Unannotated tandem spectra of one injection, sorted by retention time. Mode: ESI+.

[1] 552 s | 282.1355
Ion m/z = 125.134, 200.085, 203.181, 208.097, 215.102, 219.210, 222.112, 229.118, 237.215, 241.120, 243.118, 252.125, 264.128, 282.135
I = 12, 14, 11, 19, 17, 26, 54, 20, 18, 26, 26, 100, 60, 100

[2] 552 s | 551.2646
Ion m/z = 104.105, 184.072, 369.339, 435.223, 436.218, 441.366, 495.290, 505.265, 523.272, 524.270, 531.290, 533.337, 549.252, 551.266
I = 9, 32, 7, 9, 6, 4, 4, 7, 9, 4, 7, 7, 9, 100

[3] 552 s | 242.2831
Ion m/z = 121.102, 129.070, 137.044, 139.152, 149.012, 156.970, 200.025, 206.094, 216.101, 218.130, 220.136, 221.124, 224.139, 242.285
I = 13, 7, 10, 8, 9, 8, 6, 6, 9, 11, 13, 8, 11, 100

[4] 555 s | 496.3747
Ion m/z = 75.044, 98.984, 155.008, 197.081, 229.046, 322.345, 323.345, 340.354, 453.326, 454.331, 478.365, 484.310, 494.362, 496.378
I = 10, 24, 54, 10, 7, 44, 11, 19, 24, 9, 19, 8, 79, 100

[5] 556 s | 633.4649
Ion m/z = 95.085, 199.018, 226.043, 257.251, 305.243, 313.275, 335.215, 349.247, 349.274, 539.516, 613.464, 630.491, 631.415, 633.462
I = 3, 4, 4, 3, 4, 3, 4, 4, 3, 4, 3, 6, 9, 100

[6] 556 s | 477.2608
Ion m/z = 97.103, 116.069, 137.060, 145.028, 177.055, 251.046, 282.281, 363.176, 385.174, 433.216, 459.357, 474.318, 475.237, 477.260
I = 2, 2, 3, 3, 14, 4, 2, 3, 2, 3, 2, 3, 2, 100

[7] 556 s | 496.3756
Ion m/z = 75.045, 142.025, 155.008, 173.021, 197.081, 229.044, 322.349, 323.342, 340.355, 451.322, 453.338, 478.355, 494.357, 496.380
I = 5, 9, 23, 5, 10, 6, 39, 11, 14, 7, 17, 13, 100, 76

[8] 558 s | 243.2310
Ion m/z = 75.062, 83.087, 85.102, 95.084, 97.103, 117.090, 125.097, 162.060, 173.136, 201.130, 202.110, 221.193, 223.200, 243.232
I = 6, 7, 14, 12, 12, 9, 10, 6, 9, 26, 6, 6, 12, 100

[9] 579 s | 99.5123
Ion m/z = 87.997, 97.007, 97.510
I = 44, 100, 65

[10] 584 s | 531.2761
Ion m/z = 119.085, 120.087, 133.063, 135.081, 263.124, 264.131, 307.120, 397.192, 411.174, 487.252, 487.278, 531.275
I = 100, 11, 15, 4, 16, 6, 4, 4, 4, 4, 5, 31

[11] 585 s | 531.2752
Ion m/z = 91.051, 119.086, 120.086, 123.117, 133.066, 137.059, 177.053, 263.127, 397.197, 487.249, 488.239, 496.317, 528.262, 531.282
I = 5, 100, 15, 5, 15, 6, 6, 19, 7, 16, 5, 5, 6, 19

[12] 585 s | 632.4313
Ion m/z = 198.052, 216.061, 629.425, 632.432
I = 6, 100, 6, 10

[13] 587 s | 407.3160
Ion m/z = 109.101, 119.084, 123.043, 124.046, 135.115, 175.144, 177.165, 189.162, 333.281, 361.272, 362.275, 363.280, 393.348, 407.317
I = 14, 7, 81, 7, 15, 9, 7, 8, 13, 100, 19, 7, 7, 59

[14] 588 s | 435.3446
Ion m/z = 123.043, 124.044, 155.084, 165.093, 179.107, 276.245, 389.344, 390.348, 391.355, 417.337, 418.332, 433.284, 433.332, 435.351
I = 93, 6, 6, 7, 8, 5, 13, 6, 5, 100, 10, 7, 7, 78

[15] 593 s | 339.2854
Ion m/z = 97.099, 105.068, 109.101, 143.076, 147.111, 189.005, 279.226, 308.174, 310.852, 328.029, 337.101, 337.269, 337.351, 339.285
I = 4, 5, 8, 4, 8, 5, 9, 8, 5, 5, 13, 44, 5, 100

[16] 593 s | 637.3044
Ion m/z = 147.117, 239.044, 295.107, 337.022, 393.086, 469.123, 525.180, 526.185, 581.242, 582.245, 637.306
I = 15, 5, 4, 41, 31, 4, 20, 8, 81, 20, 100

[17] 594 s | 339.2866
Ion m/z = 76.039, 81.066, 99.078, 121.101, 167.855, 247.061, 247.218, 286.239, 297.276, 299.149, 323.225, 337.106, 337.268, 339.286
I = 3, 5, 4, 4, 5, 3, 5, 3, 3, 4, 3, 15, 39, 100

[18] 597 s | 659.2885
Ion m/z = 118.079, 178.994, 201.157, 206.135, 347.257, 363.235, 374.785, 442.729, 457.337, 639.315, 656.447, 657.453, 657.507, 659.287
I = 5, 4, 5, 4, 7, 4, 5, 4, 5, 5, 7, 7, 6, 100

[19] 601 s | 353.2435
Ion m/z = 351.229, 351.286, 353.243
I = 6, 100, 28

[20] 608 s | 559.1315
Ion m/z = 109.100, 145.049, 224.062, 225.055, 287.008, 299.069, 357.063, 371.104, 372.098, 373.098, 374.097, 411.358, 412.368, 559.131
I = 5, 8, 4, 4, 5, 5, 6, 5, 7, 7, 8, 4, 12, 100

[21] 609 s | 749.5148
Ion m/z = 161.130, 184.076, 187.095, 363.256, 365.267, 366.268, 407.240, 443.350, 469.335, 746.518, 746.597, 747.401, 747.543, 749.519
I = 4, 10, 4, 4, 20, 9, 9, 5, 5, 5, 4, 4, 8, 100

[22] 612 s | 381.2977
Ion m/z = 140.985, 174.991, 189.006, 199.025, 203.020, 217.032, 338.342, 339.184, 341.173, 357.192, 358.193, 359.186, 379.297, 381.297
I = 5, 9, 17, 5, 12, 6, 8, 25, 4, 45, 11, 17, 8, 100

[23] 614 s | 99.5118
Ion m/z = 97.009, 98.004, 99.511
I = 100, 8, 89

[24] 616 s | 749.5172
Ion m/z = 184.072, 284.160, 337.235, 349.269, 363.294, 391.279, 435.270, 436.281, 467.357, 746.482, 747.421, 747.504, 747.543, 749.517
I = 3, 3, 7, 4, 2, 6, 12, 3, 2, 2, 3, 2, 2, 100

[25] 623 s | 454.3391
Ion m/z = 85.100, 119.088, 133.097, 137.133, 166.086, 171.994, 172.050, 305.286, 439.350, 451.354, 451.405, 452.340, 452.493, 454.339
I = 3, 4, 4, 4, 4, 3, 4, 4, 4, 7, 4, 4, 3, 100

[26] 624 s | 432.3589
Ion m/z = 150.067, 151.074, 152.079, 191.106, 413.336, 414.348, 415.352, 432.362
I = 10, 45, 8, 11, 5, 100, 19, 17

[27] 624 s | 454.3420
Ion m/z = 127.012, 190.058, 305.279, 311.164, 350.126, 354.258, 381.316, 424.299, 451.278, 451.369, 452.304, 452.350, 452.486, 454.343
I = 6, 4, 7, 4, 4, 5, 4, 5, 5, 4, 5, 9, 6, 100

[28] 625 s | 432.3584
Ion m/z = 150.068, 151.076, 152.078, 153.053, 165.094, 177.089, 191.106, 192.108, 231.153, 413.338, 414.349, 415.352, 416.354, 432.358
I = 12, 53, 6, 5, 4, 6, 7, 5, 5, 10, 100, 33, 4, 12

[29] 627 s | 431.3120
Ion m/z = 109.098, 150.066, 151.073, 174.087, 191.105, 216.137, 295.183, 356.429, 413.321, 414.349, 415.351, 429.313, 429.364, 431.313
I = 2, 4, 11, 2, 4, 2, 2, 2, 2, 21, 6, 2, 3, 100

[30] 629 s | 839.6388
Ion m/z = 431.312, 432.315, 839.638
I = 100, 25, 11

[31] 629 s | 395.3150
Ion m/z = 85.102, 99.117, 121.102, 159.115, 187.149, 205.120, 223.135, 247.169, 255.157, 270.193, 359.291, 377.306, 378.310, 395.319
I = 44, 50, 23, 24, 33, 25, 29, 27, 32, 25, 41, 37, 22, 100

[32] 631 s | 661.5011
Ion m/z = 117.087, 233.173, 337.186, 337.233, 338.239, 347.254, 389.197, 409.328, 658.541, 659.323, 659.475, 661.501
I = 3, 3, 3, 69, 11, 14, 3, 5, 3, 4, 3, 100

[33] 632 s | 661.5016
Ion m/z = 117.093, 186.121, 244.167, 337.233, 338.238, 347.256, 348.260, 389.197, 409.326, 658.502, 658.531, 659.449, 659.485, 661.501
I = 3, 3, 3, 51, 7, 10, 3, 3, 3, 3, 3, 3, 3, 100

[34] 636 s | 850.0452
Ion m/z = 184.071, 234.963, 241.910, 323.346, 387.290, 675.984, 676.088, 693.986, 696.439, 807.999, 809.000, 846.549, 848.512, 850.056
I = 9, 5, 4, 5, 7, 7, 5, 5, 4, 100, 12, 10, 5, 32

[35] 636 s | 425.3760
Ion m/z = 81.072, 95.085, 121.100, 135.113, 137.136, 145.103, 155.011, 161.133, 165.089, 175.148, 205.121, 287.202, 407.375, 425.378
I = 16, 23, 19, 20, 21, 18, 16, 17, 16, 31, 16, 25, 24, 100

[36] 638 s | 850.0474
Ion m/z = 314.273, 333.209, 543.964, 578.328, 655.971, 675.993, 807.920, 808.002, 808.991, 809.037, 810.007, 831.495, 847.567, 850.046
I = 7, 6, 11, 8, 7, 20, 10, 100, 8, 6, 13, 8, 9, 41

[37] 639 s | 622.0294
Ion m/z = 137.064, 245.937, 287.950, 393.991, 413.973, 540.002, 618.483, 619.273, 619.355, 619.474, 620.377, 620.431, 620.479, 622.030
I = 9, 7, 10, 8, 8, 8, 17, 7, 20, 26, 14, 9, 25, 100

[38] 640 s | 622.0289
Ion m/z = 199.027, 203.074, 540.006, 559.472, 600.467, 601.462, 604.404, 618.479, 619.093, 619.363, 619.482, 620.421, 620.480, 622.032
I = 5, 4, 12, 4, 6, 4, 4, 9, 5, 14, 10, 7, 6, 100

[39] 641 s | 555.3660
Ion m/z = 133.954, 163.151, 195.103, 197.043, 197.081, 219.110, 282.282, 383.360, 384.360, 488.412, 499.235, 537.360, 538.497, 555.360
I = 17, 18, 23, 20, 100, 18, 21, 40, 27, 17, 18, 22, 16, 45

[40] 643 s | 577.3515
Ion m/z = 85.024, 123.117, 202.123, 243.122, 334.238, 335.245, 352.252, 383.355, 402.353, 556.460, 558.438, 574.457, 575.365, 577.347
I = 6, 11, 8, 7, 15, 7, 32, 6, 5, 8, 6, 7, 11, 100

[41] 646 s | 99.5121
Ion m/z = 88.005, 97.010, 98.006
I = 38, 100, 30

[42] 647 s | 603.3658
Ion m/z = 85.100, 119.082, 177.053, 183.156, 184.072, 283.142, 295.861, 348.257, 351.165, 366.269, 434.744, 600.415, 601.446, 603.363
I = 7, 5, 5, 5, 5, 5, 4, 8, 5, 8, 4, 9, 6, 100

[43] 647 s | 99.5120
Ion m/z = 88.002, 96.940, 97.009, 98.007
I = 15, 12, 100, 17

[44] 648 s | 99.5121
Ion m/z = 88.005, 97.009, 97.510, 99.514
I = 52, 79, 28, 100

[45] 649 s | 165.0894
Ion m/z = 116.973, 124.074, 135.084, 137.096, 149.079, 165.090
I = 9, 9, 9, 8, 7, 100

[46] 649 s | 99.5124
Ion m/z = 92.111, 97.011, 97.510, 99.509
I = 23, 69, 21, 100

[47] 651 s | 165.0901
Ion m/z = 124.087, 136.972, 165.088
I = 9, 9, 100

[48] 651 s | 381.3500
Ion m/z = 81.070, 97.099, 133.098, 147.118, 149.097, 173.135, 178.960, 182.062, 241.002, 242.979, 344.158, 365.228, 379.244, 381.351
I = 13, 21, 17, 13, 19, 15, 18, 14, 15, 17, 15, 15, 20, 100

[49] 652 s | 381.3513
Ion m/z = 79.020, 85.093, 93.068, 119.086, 147.116, 173.132, 187.148, 212.144, 261.252, 287.273, 327.254, 338.346, 379.236, 381.347
I = 11, 11, 15, 12, 17, 14, 11, 10, 14, 14, 11, 12, 13, 100

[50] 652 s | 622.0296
Ion m/z = 138.053, 186.074, 204.086, 205.093, 257.229, 397.382, 398.386, 413.978, 540.009, 618.477, 619.351, 619.472, 620.493, 622.029
I = 13, 9, 17, 9, 9, 17, 23, 9, 10, 15, 17, 10, 12, 100

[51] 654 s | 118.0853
Ion m/z = 94.943, 115.961, 118.085
I = 1, 2, 100

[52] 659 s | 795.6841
Ion m/z = 367.317, 368.324, 451.355, 452.358, 453.337
I = 23, 6, 100, 30, 4

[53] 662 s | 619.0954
Ion m/z = 167.056, 223.062, 225.038, 361.029, 420.993, 477.989, 539.996, 581.097, 615.455, 616.390, 616.470, 617.364, 617.476, 619.098
I = 6, 3, 4, 3, 4, 3, 4, 5, 9, 3, 8, 4, 59, 100

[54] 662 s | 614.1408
Ion m/z = 223.062, 225.041, 226.043, 285.011, 299.060, 344.978, 356.071, 357.045, 359.029, 371.102, 415.039, 579.108, 580.106, 611.427
I = 81, 100, 47, 45, 79, 56, 48, 52, 58, 70, 44, 87, 69, 61

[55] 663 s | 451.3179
Ion m/z = 97.099, 98.984, 111.116, 123.043, 127.015, 155.010, 183.007, 183.040, 249.255, 325.308, 431.387, 449.298, 449.337, 451.317
I = 7, 9, 6, 5, 6, 68, 5, 100, 6, 7, 5, 6, 5, 43

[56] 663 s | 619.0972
Ion m/z = 109.092, 149.122, 243.942, 558.014, 583.099, 615.431, 615.472, 616.422, 616.461, 617.146, 617.369, 617.394, 617.479, 619.098
I = 4, 4, 4, 4, 4, 4, 10, 10, 15, 6, 5, 6, 34, 100

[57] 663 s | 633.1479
Ion m/z = 223.062, 224.060, 225.060, 227.039, 285.006, 299.061, 300.065, 355.059, 357.070, 371.105, 373.103, 629.458, 631.458, 633.148
I = 8, 4, 7, 5, 5, 10, 6, 4, 11, 9, 15, 6, 10, 100

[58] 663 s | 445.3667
Ion m/z = 85.102, 163.111, 165.089, 166.094, 175.110, 187.150, 216.132, 225.044, 359.035, 425.337, 429.092, 443.346, 443.397, 445.371
I = 19, 16, 100, 17, 15, 16, 25, 30, 18, 15, 21, 56, 23, 58

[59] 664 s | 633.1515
Ion m/z = 223.066, 225.046, 226.048, 227.037, 281.049, 301.065, 355.067, 357.068, 358.066, 371.102, 372.102, 373.098, 631.509, 633.150
I = 6, 7, 3, 3, 4, 5, 5, 9, 4, 10, 6, 12, 3, 100

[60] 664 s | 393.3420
Ion m/z = 81.070, 83.087, 97.105, 139.146, 145.019, 147.112, 157.101, 161.137, 191.106, 268.215, 295.236, 309.251, 360.071, 391.300
I = 53, 47, 49, 100, 57, 56, 74, 99, 47, 43, 88, 76, 49, 60

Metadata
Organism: Mus musculus
MS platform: maXis
Study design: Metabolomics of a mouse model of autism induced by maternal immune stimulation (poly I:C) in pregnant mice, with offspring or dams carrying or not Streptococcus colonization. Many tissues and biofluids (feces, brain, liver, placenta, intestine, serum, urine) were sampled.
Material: feces
Treatment: poly I:C, no Streptococcus
Study: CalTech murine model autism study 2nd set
